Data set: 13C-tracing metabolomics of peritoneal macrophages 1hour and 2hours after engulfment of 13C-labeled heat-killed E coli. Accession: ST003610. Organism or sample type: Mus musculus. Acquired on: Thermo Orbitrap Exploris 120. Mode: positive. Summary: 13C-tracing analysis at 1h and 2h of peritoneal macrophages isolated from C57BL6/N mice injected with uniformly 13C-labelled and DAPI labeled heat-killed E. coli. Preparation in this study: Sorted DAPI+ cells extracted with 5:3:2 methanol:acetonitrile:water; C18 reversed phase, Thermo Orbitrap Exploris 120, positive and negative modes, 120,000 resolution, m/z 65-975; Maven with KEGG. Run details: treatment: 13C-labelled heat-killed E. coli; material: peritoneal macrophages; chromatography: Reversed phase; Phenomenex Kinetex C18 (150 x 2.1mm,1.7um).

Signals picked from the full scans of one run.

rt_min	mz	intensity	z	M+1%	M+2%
3.72	213.142	1.4e6	1	10	-
3.73	89.507	1.9e6	-	-	-
3.74	88.509	2.4e6	-	-	-
3.74	180.990	2.2e6	-	-	-
3.74	90.507	1.1e7	-	-	-
3.74	109.023	9.8e6	-	-	-
3.74	132.531	5.5e6	-	-	-
3.74	91.505	2.8e6	-	-	-
3.74	68.994	2.6e6	-	-	-
3.74	77.999	1.9e6	-	-	-
3.74	154.990	5.6e7	-	-	-
3.74	112.018	4.0e7	-	-	-
3.74	82.537	1.9e6	-	-	-
3.74	415.261	1.5e6	2	38	-
3.75	111.020	1.3e8	1	0	5
3.75	98.512	1.3e8	-	-	-
3.75	102.034	1.3e7	-	-	-
3.75	186.981	1.2e7	1	4	12
3.75	111.522	1.0e7	-	-	-
3.75	100.510	6.2e6	-	-	-
3.75	138.995	5.4e6	1	5	51
3.75	118.528	5.3e6	-	-	-
3.75	94.045	5.3e6	-	-	-
3.75	112.520	5.0e6	-	-	-
3.75	91.505	4.9e6	-	-	-
3.75	223.988	4.8e6	1	5	-
3.75	111.519	3.1e6	-	-	-
3.75	139.963	2.7e6	-	-	-
3.75	112.518	2.3e6	-	-	-
3.75	226.012	1.9e6	-	-	-
3.75	181.988	1.9e6	-	-	-
3.75	326.920	1.8e6	-	-	-
3.75	332.911	1.6e6	-	-	-
3.75	434.306	1.5e6	2	57	-
3.75	98.014	1.5e6	-	-	-
3.75	89.008	1.5e6	-	-	-
3.75	291.885	1.4e6	-	-	-
3.75	182.985	1.3e8	1	5	25
3.75	141.959	4.6e7	1	3	6
3.75	287.889	2.0e7	1	5	16
3.75	99.512	2.0e7	-	-	-
3.75	131.534	1.7e7	-	-	-
3.75	328.916	1.5e7	1	8	24
3.75	139.988	1.2e7	1	4	41
3.75	159.969	1.2e7	1	4	8
3.75	205.017	1.1e7	-	-	-
3.75	180.990	7.8e6	-	-	-
3.75	207.018	7.3e6	1	8	39
3.75	163.991	6.3e6	1	7	36
3.75	305.899	4.6e6	-	-	-
3.75	109.522	4.0e6	-	-	-
3.75	81.521	2.9e6	-	-	-
3.75	156.991	2.7e6	-	-	-
3.75	285.894	2.5e6	1	11	-
3.75	90.007	2.4e6	-	-	-
3.75	183.986	2.4e6	2	26	-
3.75	132.035	2.1e6	-	-	-
3.75	224.012	2.0e6	-	-	-
3.75	115.964	1.9e6	-	-	-
3.75	184.002	1.9e6	-	-	-
3.75	271.917	1.6e6	-	-	-
3.76	110.020	3.4e8	1	0	14
3.76	111.020	1.2e8	1	0	6
3.76	110.522	2.8e7	-	-	-
3.76	167.013	3.7e6	-	-	-
3.76	122.547	2.8e6	-	-	-
3.76	125.986	2.6e6	-	-	-
3.76	109.524	1.7e6	-	-	-
3.76	102.034	1.4e7	-	-	-
3.76	130.533	1.3e7	-	-	-
3.76	118.528	6.8e6	-	-	-
3.76	90.526	4.7e6	-	-	-
3.76	114.017	1.8e6	-	-	-
3.77	89.507	1.3e8	-	-	-
3.77	110.522	3.0e7	-	-	-
3.77	109.023	2.1e7	-	-	-
3.77	131.534	1.2e7	-	-	-
3.77	110.520	7.9e6	-	-	-
3.77	88.509	7.0e6	-	-	-
3.77	77.999	4.0e6	-	-	-
3.77	154.990	7.0e7	1	4	-
3.77	99.512	1.5e7	-	-	-
3.77	152.995	3.9e6	-	-	-
3.77	169.977	2.4e6	-	-	-
3.78	110.020	3.2e8	-	-	-
3.78	98.512	1.5e8	1	0	-
3.78	130.522	3.3e6	-	-	-
3.78	119.014	3.0e6	-	-	-
3.78	195.993	2.7e6	-	-	-
3.78	119.536	1.5e6	-	-	-
3.78	196.017	1.3e6	-	-	-
3.78	89.507	1.3e8	-	-	-
3.78	172.956	2.3e6	-	-	-
3.78	167.999	1.8e6	-	-	-
3.78	116.524	1.6e6	-	-	-
3.79	97.515	8.8e6	-	-	-
3.79	110.519	5.1e6	-	-	-
3.79	99.011	1.5e6	-	-	-
3.79	89.507	1.3e8	-	-	-
3.79	90.507	6.2e6	-	-	-
3.80	90.009	7.7e6	-	-	-
3.81	97.515	8.7e6	-	-	-
3.81	99.013	3.3e6	-	-	-
3.81	155.991	1.5e6	-	-	-
3.81	98.512	1.5e8	-	-	-
3.81	89.507	1.3e8	-	-	-
3.81	184.986	6.5e6	-	-	-
3.81	202.078	3.4e6	-	-	-
3.82	102.034	6.9e6	-	-	-
3.82	77.999	4.2e6	-	-	-
3.82	115.964	1.5e6	-	-	-
3.83	99.014	9.8e6	-	-	-
3.83	88.509	7.3e6	-	-	-
3.83	98.512	1.4e8	-	-	-
3.83	97.515	8.6e6	-	-	-
3.83	113.964	4.0e7	1	2	-
3.83	111.020	3.3e7	-	-	-
3.83	131.974	5.6e6	1	3	-
3.84	110.020	2.5e8	-	-	-
3.84	97.515	7.6e6	-	-	-
3.84	111.522	2.9e6	-	-	-
3.86	89.507	1.1e8	-	-	-
3.86	98.512	1.3e8	1	0	-
3.86	113.964	3.8e7	-	-	-
3.86	88.509	6.2e6	-	-	-
3.86	184.986	4.0e6	-	-	-
3.87	131.974	5.2e6	-	-	-
3.87	89.507	1.0e8	-	-	-
3.87	111.968	2.1e6	-	-	-
3.88	110.522	1.9e7	-	-	-
3.88	89.507	1.1e8	-	-	-
3.88	87.004	1.6e6	-	-	-
3.89	110.020	2.0e8	-	-	-
3.89	118.528	5.3e6	-	-	-
3.89	68.993	3.9e6	-	-	-
3.90	89.507	9.9e7	-	-	-
3.90	110.522	1.7e7	-	-	-
3.90	77.999	3.4e6	-	-	-
3.91	111.020	2.4e7	-	-	-
3.91	131.974	5.2e6	-	-	-
3.91	113.964	3.2e7	-	-	-
3.91	130.533	4.5e6	-	-	-
3.91	68.993	3.3e6	-	-	-
3.92	89.507	9.0e7	-	-	-
3.92	109.023	1.1e7	-	-	-
3.93	89.507	8.7e7	-	-	-
3.93	68.993	3.0e6	-	-	-
3.94	98.512	1.2e8	-	-	-
3.94	77.999	2.8e6	-	-	-
3.94	199.988	2.6e6	1	6	-
3.94	90.507	2.3e6	-	-	-
3.95	110.020	1.3e8	-	-	-
3.95	186.956	3.2e6	-	-	-
3.96	118.528	3.4e6	-	-	-
3.96	130.533	2.7e6	-	-	-
3.97	98.512	9.2e7	-	-	-
3.97	89.507	6.9e7	-	-	-
3.97	113.964	2.7e7	-	-	-
3.97	111.020	1.9e7	-	-	-
3.97	159.969	4.1e6	-	-	-
3.97	99.014	6.1e6	-	-	-
3.97	77.999	2.4e6	-	-	-
3.98	171.993	2.1e6	-	-	-
3.98	98.512	8.2e7	-	-	-
3.98	89.507	6.1e7	-	-	-
3.98	113.964	2.3e7	-	-	-
3.98	88.509	3.6e6	-	-	-
3.99	110.020	1.0e8	-	-	-
3.99	131.974	3.8e6	-	-	-
3.99	158.961	1.3e7	-	-	-
4.00	110.020	1.2e8	-	-	-
4.00	89.507	6.0e7	-	-	-
4.00	110.521	2.3e6	-	-	-
4.00	109.023	6.0e6	-	-	-
4.00	90.507	1.8e6	-	-	-
4.01	111.020	1.4e7	-	-	-
4.01	102.034	3.1e6	-	-	-
4.01	171.993	2.7e6	-	-	-
4.01	304.892	1.4e6	-	-	-
4.02	89.507	5.1e7	1	0	-
4.02	186.956	5.0e6	-	-	-
4.02	97.515	4.7e6	-	-	-
4.02	90.507	1.5e6	-	-	-
4.02	110.020	8.5e7	-	-	-
4.03	102.034	3.0e6	-	-	-
4.03	89.507	5.0e7	1	0	-
4.03	113.964	1.9e7	-	-	-
4.03	158.961	1.5e7	-	-	-
4.03	112.018	5.3e6	-	-	-
4.03	199.988	4.7e6	1	6	-
4.03	99.014	4.2e6	-	-	-
4.03	176.972	2.7e6	-	-	-
4.03	118.528	2.5e6	-	-	-
4.04	110.522	7.2e6	-	-	-
4.04	201.008	1.7e6	-	-	-
4.04	128.951	1.3e6	-	-	-
4.04	110.020	7.5e7	-	-	-
4.04	90.507	1.6e6	-	-	-
4.04	130.967	1.3e6	1	3	-
4.05	98.512	6.6e7	-	-	-
